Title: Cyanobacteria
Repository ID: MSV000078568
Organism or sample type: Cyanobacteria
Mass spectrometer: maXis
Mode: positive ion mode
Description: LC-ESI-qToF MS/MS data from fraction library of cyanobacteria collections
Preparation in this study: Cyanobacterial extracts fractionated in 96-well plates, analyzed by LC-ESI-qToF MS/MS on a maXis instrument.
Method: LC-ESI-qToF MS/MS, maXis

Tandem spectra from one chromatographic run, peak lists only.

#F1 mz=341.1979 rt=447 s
mz <- c(197.137, 133.118, 244.129, 339.188, 183.072, 303.232, 277.205, 278.250, 107.014, 153.035, 323.234, 233.082, 306.251, 339.231, 96.089, 165.123, 133.100, 151.006, 249.245, 119.012, 132.992, 267.208)
intensity <- c(1000, 937, 922, 906, 859, 859, 844, 828, 765, 750, 750, 735, 719, 719, 703, 703, 688, 688, 688, 656, 656, 656)

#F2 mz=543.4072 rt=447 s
mz <- c(416.278, 417.283, 304.222, 341.185, 305.226, 506.584, 418.281, 183.118, 190.016, 460.005, 121.101, 541.312, 176.025, 264.266, 433.882, 174.028, 217.102, 173.083, 293.215, 299.205, 359.180, 481.279)
intensity <- c(1000, 664, 367, 363, 349, 283, 274, 265, 239, 239, 230, 226, 212, 208, 208, 199, 199, 195, 195, 195, 195, 195)

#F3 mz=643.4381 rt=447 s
mz <- c(341.180, 342.182, 359.192, 343.183, 325.205, 347.194, 356.139, 345.171, 392.310, 319.223, 362.260, 275.076, 422.246, 343.219, 641.379, 349.210, 357.154, 371.177, 249.079, 299.229, 262.951, 342.243)
intensity <- c(1000, 329, 129, 111, 87, 73, 53, 52, 46, 45, 39, 37, 37, 37, 37, 36, 36, 35, 34, 33, 32, 32)

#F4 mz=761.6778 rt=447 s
mz <- c(392.313, 262.178, 393.316, 263.180, 374.301, 234.183, 394.319, 150.094, 390.277, 391.242, 392.250, 250.176, 136.067, 233.169, 255.104, 375.307, 164.110, 291.129, 376.309, 264.184, 394.123)
intensity <- c(1000, 773, 274, 91, 68, 44, 44, 38, 35, 35, 31, 29, 27, 27, 25, 25, 21, 21, 21, 20, 20)

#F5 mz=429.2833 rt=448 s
mz <- c(427.274, 348.199, 311.295, 299.232, 367.220, 341.174, 207.144, 293.197, 328.140, 255.190, 351.286, 274.060, 128.955, 165.945, 197.051, 415.259, 165.167, 332.208, 179.106, 238.005, 303.073, 309.173)
intensity <- c(1000, 905, 869, 857, 845, 690, 643, 631, 631, 607, 595, 583, 572, 560, 560, 560, 548, 548, 524, 524, 524, 524)

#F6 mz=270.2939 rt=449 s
mz <- c(200.201, 102.088, 268.258, 147.116, 128.952, 193.121, 262.235, 155.110, 223.199, 266.149, 171.026, 251.200)
intensity <- c(1000, 460, 450, 440, 430, 420, 410, 400, 400, 390, 350, 350)

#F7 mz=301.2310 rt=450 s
mz <- c(207.144, 285.228, 121.102, 162.137, 125.132, 161.130, 192.159, 134.110, 257.197, 240.257, 299.239, 181.176, 119.081, 173.132, 143.091, 262.206, 147.120, 187.131, 120.023, 131.081, 222.973, 135.121)
intensity <- c(1000, 873, 845, 591, 536, 518, 482, 473, 464, 455, 436, 418, 409, 409, 400, 400, 391, 373, 364, 364, 364, 355)

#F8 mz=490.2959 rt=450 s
mz <- c(488.300, 488.341, 241.069, 244.129, 442.316, 442.190, 315.178, 157.121, 236.179, 262.125, 359.259, 411.261, 428.151, 354.222, 434.250, 288.913, 176.112, 268.113, 299.253, 426.341, 473.305, 357.146)
intensity <- c(1000, 736, 637, 593, 583, 538, 495, 484, 484, 484, 484, 484, 484, 473, 473, 462, 450, 439, 439, 439, 439, 429)

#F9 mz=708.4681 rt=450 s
mz <- c(374.304, 691.410, 556.307, 557.310, 379.282, 375.308, 690.416, 297.181, 380.292, 313.135, 456.176, 143.980, 351.292, 672.406, 315.210, 421.245, 538.302, 247.214, 329.160, 383.217, 462.248, 354.144)
intensity <- c(1000, 754, 722, 628, 563, 519, 519, 492, 399, 366, 301, 290, 290, 284, 279, 268, 268, 262, 262, 262, 262, 257)

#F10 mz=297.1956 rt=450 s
mz <- c(127.142, 121.103, 277.182, 179.138, 275.138, 121.066, 267.149, 158.076, 197.014, 291.228, 147.077, 162.980, 163.051, 174.992, 241.091, 109.097, 180.088, 111.112, 148.144, 151.145, 155.107, 171.107)
intensity <- c(1000, 838, 824, 809, 794, 779, 765, 735, 691, 691, 676, 676, 662, 647, 647, 632, 618, 588, 588, 588, 588, 588)

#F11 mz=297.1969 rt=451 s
mz <- c(236.206, 161.054, 178.159, 179.173, 295.249, 218.197, 274.881, 124.122, 126.094, 258.273, 277.165, 111.125, 138.031, 264.236, 175.144, 295.221, 139.110, 215.171, 113.093, 128.155, 251.200, 209.113)
intensity <- c(1000, 771, 729, 729, 700, 685, 685, 672, 643, 643, 628, 614, 614, 614, 600, 586, 557, 543, 514, 514, 514, 500)

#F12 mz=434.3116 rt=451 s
mz <- c(374.266, 136.076, 297.177, 107.097, 196.096, 221.108, 245.112, 292.094, 161.130, 149.133, 144.102, 306.125, 426.292, 431.174, 217.067, 372.313, 396.267, 125.101, 183.083, 395.237, 139.122, 360.010)
intensity <- c(1000, 622, 463, 421, 372, 366, 335, 323, 311, 293, 287, 287, 287, 287, 280, 280, 280, 274, 268, 268, 262, 262)

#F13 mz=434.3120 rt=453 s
mz <- c(374.266, 375.268, 308.696, 353.296, 144.101, 346.345, 431.314, 209.188, 415.278, 149.025, 176.109, 308.259, 130.998, 416.256, 365.163, 169.079, 185.064, 227.954, 399.287, 422.892, 109.101, 177.114)
intensity <- c(1000, 283, 220, 201, 197, 191, 191, 185, 169, 162, 159, 159, 156, 156, 150, 147, 147, 147, 147, 147, 143, 143)

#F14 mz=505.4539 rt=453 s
mz <- c(235.206, 217.193, 253.214, 161.135, 274.182, 487.412, 218.197, 161.095, 167.106, 107.087, 165.129, 469.401, 236.209, 155.108, 133.102, 465.341, 111.117, 227.180, 183.138, 171.143, 341.315, 141.132)
intensity <- c(1000, 644, 515, 412, 314, 272, 269, 252, 244, 233, 224, 210, 202, 199, 190, 182, 176, 174, 171, 162, 162, 157)

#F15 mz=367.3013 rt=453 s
mz <- c(365.266, 285.136, 298.180, 301.150, 365.130, 303.190, 321.157, 225.070, 267.169, 229.064, 150.991, 199.028, 301.211, 135.114, 167.039, 341.157, 365.722, 97.970, 287.137, 209.018, 344.212, 365.177)
intensity <- c(1000, 888, 841, 738, 719, 608, 561, 542, 542, 514, 505, 486, 486, 467, 458, 458, 458, 449, 449, 439, 430, 430)

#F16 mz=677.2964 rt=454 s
mz <- c(503.205, 648.246, 647.244, 563.225, 631.218, 602.217, 374.299, 603.219, 659.252, 604.218, 543.190, 585.222, 660.244, 581.238, 630.208, 586.195, 587.225, 675.278, 531.204, 588.233, 517.204, 600.189)
intensity <- c(1000, 758, 726, 634, 553, 497, 468, 465, 409, 366, 352, 349, 338, 310, 299, 289, 285, 271, 264, 261, 254, 254)

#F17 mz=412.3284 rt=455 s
mz <- c(352.285, 353.285, 282.125, 209.188, 144.102, 354.287, 142.088, 145.099, 306.238, 283.124, 278.250, 121.100, 409.326, 302.106, 114.055, 181.192, 124.124, 267.167, 135.079, 397.321, 195.100, 125.104)
intensity <- c(1000, 333, 112, 111, 103, 93, 78, 66, 58, 56, 53, 53, 51, 46, 45, 45, 43, 43, 42, 42, 40, 40)

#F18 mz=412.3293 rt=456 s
mz <- c(352.284, 353.286, 144.102, 209.189, 145.105, 111.120, 354.291, 370.304, 210.195, 267.164, 370.258, 306.240, 307.212, 135.112, 287.092, 299.129, 308.225, 205.917, 273.270, 121.098, 264.107, 351.286)
intensity <- c(1000, 337, 174, 82, 64, 48, 47, 41, 39, 39, 39, 36, 33, 31, 30, 30, 30, 30, 30, 29, 28, 28)

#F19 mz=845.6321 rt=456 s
mz <- c(434.287, 435.293, 374.266, 436.288, 433.302, 375.265, 383.236, 250.157, 565.721, 131.085, 783.308, 228.032, 353.290, 500.279, 559.096, 766.286, 804.948, 222.083, 574.426, 339.245, 463.027, 381.162)
intensity <- c(1000, 498, 146, 97, 55, 50, 48, 48, 48, 45, 41, 40, 40, 39, 39, 39, 39, 38, 38, 37, 37, 36)

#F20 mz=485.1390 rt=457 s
mz <- c(482.263, 445.716, 227.966, 482.807, 482.532, 136.824, 191.107, 123.104, 271.168, 465.299, 210.049, 333.180, 360.111, 215.095, 317.152, 372.101, 385.189, 165.090, 158.967, 224.208, 451.317, 465.372)
intensity <- c(1000, 736, 695, 695, 681, 667, 639, 625, 625, 625, 611, 611, 611, 598, 598, 598, 598, 583, 570, 570, 556, 556)

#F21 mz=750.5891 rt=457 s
mz <- c(434.287, 435.288, 374.262, 436.295, 339.244, 433.943, 508.232, 181.125, 138.066, 352.304, 163.117, 450.286, 110.033, 123.117, 303.162, 445.170, 451.351, 322.219, 349.239, 437.299, 504.145, 748.361)
intensity <- c(1000, 288, 155, 55, 48, 43, 40, 39, 38, 33, 32, 32, 32, 31, 31, 30, 30, 30, 29, 29, 29, 29)

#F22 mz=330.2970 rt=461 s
mz <- c(106.077, 122.096, 105.068, 237.223, 309.127, 131.092, 313.188, 135.002, 328.767, 153.133, 185.116, 190.129, 182.080, 155.194, 107.965, 123.104, 253.191, 258.318, 289.143, 328.270, 314.210, 238.220)
intensity <- c(1000, 853, 798, 716, 651, 596, 587, 569, 532, 514, 514, 514, 505, 495, 459, 450, 450, 440, 440, 440, 431, 422)

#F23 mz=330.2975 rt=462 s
mz <- c(105.069, 122.095, 137.132, 148.074, 191.178, 204.136, 313.276, 106.073, 237.222, 324.057, 307.177, 109.101, 112.991, 237.885, 311.201, 103.053, 149.075, 258.247, 93.066, 114.137, 169.090, 254.240)
intensity <- c(1000, 801, 120, 109, 99, 98, 85, 76, 76, 74, 72, 69, 65, 65, 65, 63, 63, 62, 61, 61, 61, 59)

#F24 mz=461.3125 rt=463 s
mz <- c(325.298, 157.044, 312.052, 416.325, 310.661, 159.078, 188.104, 130.998, 226.952, 336.144, 325.269, 197.115, 375.172, 408.730, 458.226, 440.367, 359.296, 458.388, 215.054, 216.176, 298.190, 312.203)
intensity <- c(1000, 983, 913, 895, 860, 825, 825, 807, 807, 772, 737, 720, 720, 720, 702, 684, 649, 649, 632, 632, 632, 632)

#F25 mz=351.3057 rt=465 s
mz <- c(349.182, 333.278, 335.286, 349.272, 100.090, 295.088, 306.247, 157.968, 142.084, 194.042, 304.189, 334.308, 348.170, 232.101, 257.171, 114.154, 251.206, 201.054, 245.100, 269.118, 224.131, 321.087)
intensity <- c(1000, 306, 256, 219, 207, 164, 161, 157, 154, 154, 154, 154, 154, 145, 145, 142, 142, 139, 139, 139, 136, 136)

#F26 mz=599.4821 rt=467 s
mz <- c(308.148, 597.393, 376.229, 395.277, 109.062, 146.126, 155.090, 209.047, 232.171, 263.128, 373.309, 243.023, 331.110, 347.190, 366.835, 418.371, 557.225, 453.274, 137.130, 293.174, 343.168, 435.363)
intensity <- c(1000, 887, 487, 452, 443, 443, 417, 409, 409, 409, 409, 400, 391, 391, 374, 374, 365, 357, 348, 348, 348, 348)

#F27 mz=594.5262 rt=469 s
mz <- c(145.122, 217.180, 577.460, 299.202, 289.236, 290.240, 361.303, 146.126, 218.180, 551.426, 337.130, 339.136, 412.202, 323.234, 328.198, 572.377, 279.197, 73.066, 178.064, 275.181, 316.207, 529.341)
intensity <- c(1000, 448, 362, 234, 217, 190, 174, 171, 129, 127, 114, 98, 98, 95, 92, 87, 85, 82, 81, 81, 81, 81)

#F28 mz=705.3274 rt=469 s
mz <- c(517.216, 557.208, 659.234, 631.250, 601.247, 518.227, 675.281, 632.259, 451.315, 379.288, 587.258, 591.264, 299.196, 585.200, 688.273, 587.226, 291.188, 422.218, 407.059, 473.195, 499.189, 539.170)
intensity <- c(1000, 899, 868, 717, 705, 679, 497, 491, 465, 446, 440, 428, 421, 421, 409, 396, 377, 377, 365, 359, 346, 346)

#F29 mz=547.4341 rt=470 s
mz <- c(311.189, 293.179, 329.199, 312.193, 294.181, 330.206, 313.185, 544.366, 297.180, 412.296, 292.274, 299.199, 235.141, 108.998, 420.277, 185.059, 243.131, 321.168, 311.697, 379.214, 239.271, 263.125)
intensity <- c(1000, 958, 319, 214, 147, 99, 76, 67, 55, 50, 40, 39, 38, 37, 37, 37, 36, 36, 35, 35, 33, 33)

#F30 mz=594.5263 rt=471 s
mz <- c(145.122, 217.177, 577.460, 341.185, 362.294, 579.474, 317.209, 315.172, 289.236, 578.462, 178.063, 337.141, 591.380, 180.029, 311.212, 215.104, 235.192, 536.682, 218.195, 297.297, 424.276, 433.347)
intensity <- c(1000, 324, 313, 203, 186, 176, 157, 153, 150, 138, 133, 131, 125, 123, 123, 112, 112, 110, 108, 108, 108, 108)

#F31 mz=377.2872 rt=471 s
mz <- c(311.188, 293.180, 375.302, 166.078, 375.282, 329.198, 291.125, 144.050, 314.199, 311.978, 235.167, 299.197, 228.095, 325.283, 317.272, 147.101, 237.281, 251.127, 334.278, 155.013, 252.140, 295.180)
intensity <- c(1000, 746, 486, 219, 207, 193, 126, 121, 121, 119, 116, 116, 112, 112, 107, 105, 105, 105, 105, 102, 102, 102)

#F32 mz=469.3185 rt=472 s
mz <- c(343.224, 344.228, 467.537, 466.528, 467.343, 251.174, 210.179, 307.209, 344.288, 361.235, 220.097, 243.290, 467.224, 467.770, 441.474, 271.139, 415.221, 203.142, 345.226, 451.295, 222.151, 242.286)
intensity <- c(1000, 237, 189, 137, 106, 91, 73, 72, 71, 68, 66, 66, 66, 65, 64, 62, 62, 61, 61, 61, 60, 58)

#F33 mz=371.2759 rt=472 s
mz <- c(325.212, 369.234, 263.234, 113.099, 293.180, 327.229, 281.252, 177.127, 303.242, 324.333, 307.268, 368.284, 308.148, 285.143, 326.213, 329.193, 156.135, 241.193, 356.281, 241.159, 339.278, 340.290)
intensity <- c(1000, 581, 513, 309, 298, 267, 251, 246, 246, 241, 236, 236, 225, 220, 220, 215, 209, 209, 209, 204, 204, 204)

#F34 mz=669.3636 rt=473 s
mz <- c(577.281, 578.283, 605.282, 652.315, 606.279, 562.257, 667.470, 535.284, 492.247, 509.286, 591.299, 548.255, 651.305, 667.407, 565.271, 592.298, 552.148, 598.292, 496.262, 596.300, 567.308, 580.288)
intensity <- c(1000, 873, 828, 759, 664, 505, 477, 423, 382, 373, 355, 350, 346, 318, 309, 309, 291, 282, 273, 273, 268, 259)

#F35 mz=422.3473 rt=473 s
mz <- c(311.185, 293.179, 353.272, 294.176, 291.200, 115.072, 255.240, 419.339, 297.235, 338.168, 218.915, 419.749, 95.085, 107.088, 235.121, 330.196, 420.264, 197.076, 282.127, 343.221, 354.266, 127.148)
intensity <- c(1000, 510, 503, 490, 421, 393, 386, 379, 373, 345, 324, 324, 317, 317, 310, 310, 310, 297, 297, 297, 297, 283)

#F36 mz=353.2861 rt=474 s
mz <- c(351.230, 351.284, 311.197, 263.233, 285.180, 311.156, 273.184, 261.175, 187.062, 347.193, 214.037, 311.237, 343.263, 295.208, 315.163, 324.204, 202.063, 205.198, 313.172, 329.160, 195.136, 308.140)
intensity <- c(1000, 513, 105, 102, 96, 87, 84, 82, 72, 69, 68, 68, 67, 65, 65, 65, 64, 64, 64, 64, 63, 63)

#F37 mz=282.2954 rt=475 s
mz <- c(247.241, 241.215, 265.251, 149.135, 142.126, 212.197, 182.166, 219.864, 167.142, 266.272, 163.148, 165.160, 181.157, 224.005, 137.135, 165.082, 199.030, 100.074, 128.102, 167.039, 167.871, 248.247)
intensity <- c(1000, 986, 581, 527, 507, 459, 432, 385, 372, 351, 344, 344, 338, 338, 331, 311, 311, 304, 304, 304, 304, 297)

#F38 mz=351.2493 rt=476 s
mz <- c(349.185, 349.265, 293.180, 303.273, 147.118, 179.178, 201.164, 292.135, 121.101, 139.073, 193.159, 317.283, 348.805, 183.172, 184.102, 294.190, 295.257, 245.087, 310.146, 184.994, 199.120, 288.186)
intensity <- c(1000, 292, 241, 170, 158, 158, 155, 155, 143, 143, 137, 137, 134, 131, 131, 131, 131, 128, 128, 125, 125, 125)

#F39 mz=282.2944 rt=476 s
mz <- c(265.252, 247.240, 170.153, 195.208, 135.116, 142.123, 248.240, 212.204, 123.117, 191.181, 226.210, 240.229, 254.101, 265.101, 137.128, 150.139, 194.156, 156.141, 211.063, 280.222, 121.105, 233.094)
intensity <- c(1000, 883, 566, 459, 439, 424, 419, 390, 332, 317, 317, 312, 293, 278, 273, 259, 259, 244, 244, 244, 234, 234)

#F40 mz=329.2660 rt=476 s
mz <- c(311.236, 131.086, 233.154, 161.129, 117.071, 133.100, 147.115, 215.177, 245.151, 135.117, 157.100, 273.180, 229.194, 159.120, 201.126, 173.129, 153.091, 286.277, 199.146, 287.201, 227.180, 327.240)
intensity <- c(1000, 649, 411, 392, 373, 373, 370, 370, 366, 343, 340, 336, 328, 313, 291, 283, 279, 272, 264, 260, 253, 249)

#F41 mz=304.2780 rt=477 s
mz <- c(161.131, 301.138, 105.074, 159.114, 193.142, 163.145, 263.044, 255.899, 151.106, 154.946, 249.132, 260.170, 263.170, 149.136, 217.894, 222.198, 268.207, 269.225, 214.013, 226.895, 135.123, 261.076)
intensity <- c(1000, 983, 901, 885, 852, 819, 819, 803, 770, 754, 737, 737, 721, 688, 672, 656, 656, 656, 639, 639, 623, 623)

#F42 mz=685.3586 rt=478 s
mz <- c(683.305, 683.432, 548.226, 547.233, 640.288, 639.271, 621.264, 622.279, 652.292, 323.180, 575.241, 286.031, 561.256, 549.227, 641.306, 667.304, 373.213, 191.052, 654.310, 179.093, 556.726, 618.267)
intensity <- c(1000, 985, 556, 480, 404, 364, 354, 348, 333, 313, 288, 273, 268, 258, 258, 258, 253, 247, 242, 237, 237, 237)

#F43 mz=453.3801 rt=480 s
mz <- c(282.217, 435.343, 351.250, 253.175, 113.020, 339.247, 314.201, 310.251, 98.032, 169.086, 281.205, 183.101, 312.224, 283.218, 311.218, 350.239, 436.342, 409.220, 170.085, 352.249, 264.317, 353.256)
intensity <- c(1000, 683, 491, 413, 386, 335, 299, 296, 281, 278, 278, 269, 255, 245, 225, 222, 216, 209, 204, 174, 171, 168)

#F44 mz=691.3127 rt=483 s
mz <- c(503.211, 617.232, 543.200, 531.202, 673.261, 645.233, 504.206, 661.257, 349.216, 618.239, 571.197, 578.243, 542.187, 483.153, 544.202, 601.233, 644.236, 515.166, 507.740, 616.229, 577.253, 589.254)
intensity <- c(1000, 724, 705, 536, 471, 448, 429, 398, 372, 318, 299, 295, 264, 260, 257, 253, 253, 245, 226, 226, 222, 218)

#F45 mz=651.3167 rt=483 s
mz <- c(349.211, 350.216, 343.193, 327.230, 344.200, 362.205, 551.269, 579.256, 295.116, 375.272, 141.073, 613.527, 383.095, 578.238, 649.462, 464.322, 348.177, 531.197, 344.392, 459.208, 347.179, 358.215)
intensity <- c(1000, 170, 142, 101, 69, 59, 57, 56, 45, 45, 44, 44, 43, 43, 43, 42, 40, 39, 39, 38, 37, 37)

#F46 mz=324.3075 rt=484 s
mz <- c(191.184, 249.126, 151.006, 159.045, 253.055, 105.002, 235.167, 153.092, 289.255, 185.140, 233.121, 307.265, 279.270, 121.096, 137.132, 287.231, 209.122, 215.072, 153.023, 304.231, 211.069, 225.127)
intensity <- c(1000, 965, 860, 860, 860, 842, 842, 824, 824, 790, 772, 772, 737, 701, 701, 701, 684, 649, 631, 631, 614, 614)

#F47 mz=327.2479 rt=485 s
mz <- c(325.172, 145.035, 325.266, 117.087, 249.182, 122.103, 284.045, 282.297, 287.200, 325.118, 325.230, 197.140, 268.276, 285.285, 167.111)
intensity <- c(1000, 859, 718, 690, 690, 648, 606, 577, 577, 563, 563, 549, 535, 535, 493)

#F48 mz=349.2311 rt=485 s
mz <- c(347.258, 146.973, 184.123, 333.275, 221.159, 301.221, 185.135, 149.136, 187.978, 197.089, 171.117, 121.098, 306.250, 329.247, 146.101, 251.190, 347.178, 225.034, 269.160, 207.138, 231.162, 288.287)
intensity <- c(1000, 402, 402, 394, 386, 386, 378, 370, 370, 370, 331, 323, 323, 323, 315, 315, 307, 299, 299, 284, 284, 284)

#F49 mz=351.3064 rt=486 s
mz <- c(349.211, 337.310, 146.125, 292.260, 311.145, 336.253, 133.059, 249.147, 154.983, 169.004, 349.266, 267.868, 309.315, 332.349, 214.153, 224.044, 226.053, 330.241, 197.159, 301.297, 309.158, 196.104)
intensity <- c(1000, 222, 96, 78, 66, 66, 65, 65, 62, 62, 62, 61, 59, 59, 58, 58, 58, 58, 57, 57, 57, 55)

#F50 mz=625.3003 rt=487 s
mz <- c(493.257, 566.248, 547.235, 565.247, 451.213, 466.241, 623.373, 538.258, 465.222, 492.212, 526.255, 537.255, 523.233, 608.255, 434.239, 88.100, 540.255, 310.152, 521.242, 539.260, 529.230, 452.213)
intensity <- c(1000, 971, 695, 667, 652, 631, 624, 596, 468, 468, 468, 468, 461, 461, 440, 426, 426, 404, 397, 390, 383, 376)

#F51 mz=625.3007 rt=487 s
mz <- c(547.232, 451.208, 523.236, 466.235, 565.244, 538.254, 521.251, 493.260, 607.255, 623.380, 566.250, 548.235, 537.251, 491.203, 437.195, 540.262, 351.278, 371.192, 477.202, 467.240, 492.231, 521.308)
intensity <- c(1000, 760, 726, 706, 583, 564, 541, 529, 521, 510, 506, 467, 320, 270, 266, 262, 259, 239, 239, 228, 224, 216)

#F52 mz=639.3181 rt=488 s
mz <- c(561.249, 637.307, 357.202, 637.120, 636.124, 121.103, 356.225, 622.270, 477.225, 165.054, 578.209, 636.297, 293.209, 388.277, 111.041, 536.249, 621.324, 561.314, 569.205, 504.216, 621.106, 637.356)
intensity <- c(1000, 653, 558, 476, 469, 449, 449, 449, 429, 402, 402, 402, 395, 395, 374, 374, 361, 347, 340, 333, 333, 327)

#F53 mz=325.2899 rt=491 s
mz <- c(316.277, 300.804, 257.126, 225.165, 162.140, 163.142, 310.356, 133.093, 286.280, 287.308, 293.279, 296.190, 306.149, 316.755, 323.191, 313.237, 286.313, 309.232, 313.840, 284.918, 323.237, 100.889)
intensity <- c(1000, 922, 843, 828, 797, 797, 782, 766, 734, 734, 703, 703, 703, 703, 703, 688, 656, 641, 641, 625, 625, 609)

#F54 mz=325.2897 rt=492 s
mz <- c(273.260, 285.277, 187.062, 244.144, 110.064, 167.183, 209.084, 218.212, 312.899, 151.077, 323.206, 112.117, 158.091, 286.314, 309.277, 291.200, 198.217, 145.047, 255.944, 111.119, 125.094, 323.155)
intensity <- c(1000, 795, 740, 740, 726, 713, 713, 699, 699, 685, 657, 644, 630, 630, 630, 617, 603, 589, 589, 562, 562, 562)

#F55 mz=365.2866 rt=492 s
mz <- c(319.207, 347.328, 326.315, 323.334, 363.182, 356.214, 175.149, 291.190, 300.334, 241.048, 351.329, 142.088, 158.959, 166.101, 363.286, 363.157, 124.073, 145.016, 281.145, 292.213, 307.149, 325.176)
intensity <- c(1000, 702, 548, 529, 510, 490, 471, 471, 462, 433, 433, 423, 423, 385, 385, 375, 365, 365, 365, 365, 365, 365)

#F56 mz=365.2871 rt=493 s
mz <- c(226.951, 158.962, 229.073, 346.237, 272.152, 179.141, 350.333, 195.122, 257.148, 319.876, 94.090, 318.198, 337.199, 283.137, 297.215, 341.727, 126.890, 207.121, 170.061, 309.137, 363.135, 293.108)
intensity <- c(1000, 767, 713, 628, 586, 543, 543, 521, 521, 490, 479, 479, 479, 458, 458, 458, 447, 447, 436, 436, 436, 426)

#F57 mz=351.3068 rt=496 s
mz <- c(349.181, 319.299, 212.201, 336.324, 349.214, 198.181, 238.213, 319.072, 123.126, 151.147, 349.262, 226.152, 301.291, 208.147, 149.131, 221.223, 349.355, 235.240, 268.984, 303.231, 111.129, 139.110)
intensity <- c(1000, 361, 261, 261, 230, 191, 182, 182, 148, 134, 132, 123, 123, 120, 118, 118, 118, 116, 116, 116, 111, 109)

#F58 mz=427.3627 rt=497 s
mz <- c(351.285, 409.334, 311.291, 187.975, 139.080, 281.222, 377.364, 171.059, 101.001, 272.231, 385.260, 352.228, 391.346, 179.013, 312.294, 132.997, 282.281, 424.313, 384.186, 387.270, 412.331, 131.083)
intensity <- c(1000, 666, 598, 529, 520, 520, 520, 500, 480, 480, 480, 461, 451, 441, 431, 422, 422, 422, 412, 402, 402, 392)

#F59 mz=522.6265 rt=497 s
mz <- c(480.312, 270.322, 131.094, 247.295, 269.036, 309.200, 519.336, 216.932, 334.191, 480.479, 245.199, 197.025, 380.175, 415.193, 292.145, 475.710, 505.397, 455.173, 271.319, 173.076, 235.127, 399.271)
intensity <- c(1000, 793, 517, 483, 483, 483, 474, 440, 431, 431, 422, 397, 397, 397, 388, 388, 371, 362, 353, 336, 336, 336)

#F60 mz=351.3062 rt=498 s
mz <- c(349.185, 349.271, 336.324, 191.112, 291.187, 304.126, 331.280, 111.119, 140.994, 324.226, 349.132, 160.139, 179.141, 337.307, 261.127, 311.196, 181.066, 199.188, 163.155, 219.175, 223.107, 306.146)
intensity <- c(1000, 347, 205, 184, 150, 144, 144, 134, 131, 129, 129, 126, 126, 121, 118, 118, 115, 113, 110, 110, 110, 110)

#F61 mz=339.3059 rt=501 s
mz <- c(337.297, 210.081, 337.097, 299.209, 135.001, 192.096, 216.132, 311.180, 129.051, 294.989, 272.109, 271.165, 231.102, 237.109, 337.166, 329.201)
intensity <- c(1000, 964, 927, 909, 872, 854, 818, 818, 763, 745, 727, 709, 655, 636, 636, 527)

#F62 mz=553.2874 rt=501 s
mz <- c(551.349, 299.194, 551.284, 550.344, 262.032, 369.083, 533.294, 332.164, 419.194, 420.840, 165.138, 506.377, 177.053, 366.194, 188.065, 249.132, 257.094, 493.942, 431.455, 183.091, 200.947, 423.326)
intensity <- c(1000, 786, 533, 473, 387, 347, 333, 327, 327, 327, 320, 320, 307, 307, 300, 300, 293, 293, 273, 267, 267, 267)

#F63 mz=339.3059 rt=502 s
mz <- c(149.021, 268.269, 139.153, 335.006, 125.134, 270.899, 252.131, 157.885, 190.168, 337.212, 259.938, 294.924, 153.049, 170.147, 248.893, 291.190, 304.310, 111.116, 163.109, 159.120, 222.050, 311.184)
intensity <- c(1000, 857, 810, 810, 778, 778, 746, 730, 715, 715, 699, 683, 651, 651, 635, 635, 635, 619, 619, 603, 603, 603)
